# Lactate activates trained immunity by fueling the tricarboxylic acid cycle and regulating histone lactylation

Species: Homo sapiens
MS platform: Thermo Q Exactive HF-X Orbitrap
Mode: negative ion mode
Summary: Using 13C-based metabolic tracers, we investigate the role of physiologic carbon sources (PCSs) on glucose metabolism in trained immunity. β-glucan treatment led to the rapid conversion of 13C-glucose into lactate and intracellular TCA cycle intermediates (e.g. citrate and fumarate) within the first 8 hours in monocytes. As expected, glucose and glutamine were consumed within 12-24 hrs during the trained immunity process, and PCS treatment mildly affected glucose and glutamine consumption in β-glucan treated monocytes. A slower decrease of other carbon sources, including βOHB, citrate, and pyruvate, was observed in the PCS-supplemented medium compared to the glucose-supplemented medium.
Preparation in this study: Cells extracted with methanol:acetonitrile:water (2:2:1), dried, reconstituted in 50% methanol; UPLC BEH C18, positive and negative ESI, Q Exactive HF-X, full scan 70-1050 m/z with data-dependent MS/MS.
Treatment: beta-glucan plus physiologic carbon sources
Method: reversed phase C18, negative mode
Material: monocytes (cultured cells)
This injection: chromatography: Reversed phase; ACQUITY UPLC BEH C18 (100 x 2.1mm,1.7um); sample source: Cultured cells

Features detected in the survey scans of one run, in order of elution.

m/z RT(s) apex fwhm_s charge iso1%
899.587 748 1.0e4 11 - -
682.514 749 3.9e4 31 - -
390.906 749 2.9e4 74 - -
593.873 749 1.3e4 30 - -
697.522 749 1.1e4 16 - -
831.598 750 7.0e4 17 - -
723.519 750 4.3e4 14 1 22
762.512 750 3.7e4 11 - -
898.583 750 2.1e4 17 - -
871.538 750 2.0e4 8 1 45
684.511 750 1.6e4 18 - -
696.530 750 1.5e4 21 - -
693.545 750 2.3e4 15 - -
681.511 751 8.5e4 29 - -
367.244 751 1.9e4 29 1 20
325.184 751 1.6e4 40 - -
132.868 751 1.1e4 31 - -
110.976 752 1.1e5 21 - -
695.527 752 3.2e4 23 - -
763.515 752 1.6e4 11 - -
100.934 752 2.0e5 59 - -
115.921 752 1.6e5 61 - -
145.051 752 3.0e4 7 - -
134.895 752 2.6e4 36 - -
144.924 752 2.5e4 38 - -
116.921 752 2.2e4 39 - -
181.072 752 1.8e4 41 - -
811.572 752 1.7e4 14 - -
830.650 752 1.2e4 24 1 36
101.934 753 2.4e4 41 - -
722.545 753 1.0e4 22 - -
829.647 754 2.1e4 24 - -
680.578 754 1.8e4 23 - -
841.524 754 1.0e4 13 - -
728.562 754 1.7e4 22 - -
828.579 754 1.1e4 14 1 50
772.532 755 2.1e5 14 1 49
850.565 755 1.4e5 12 - -
709.484 755 6.1e4 10 1 49
690.607 755 5.6e4 24 - -
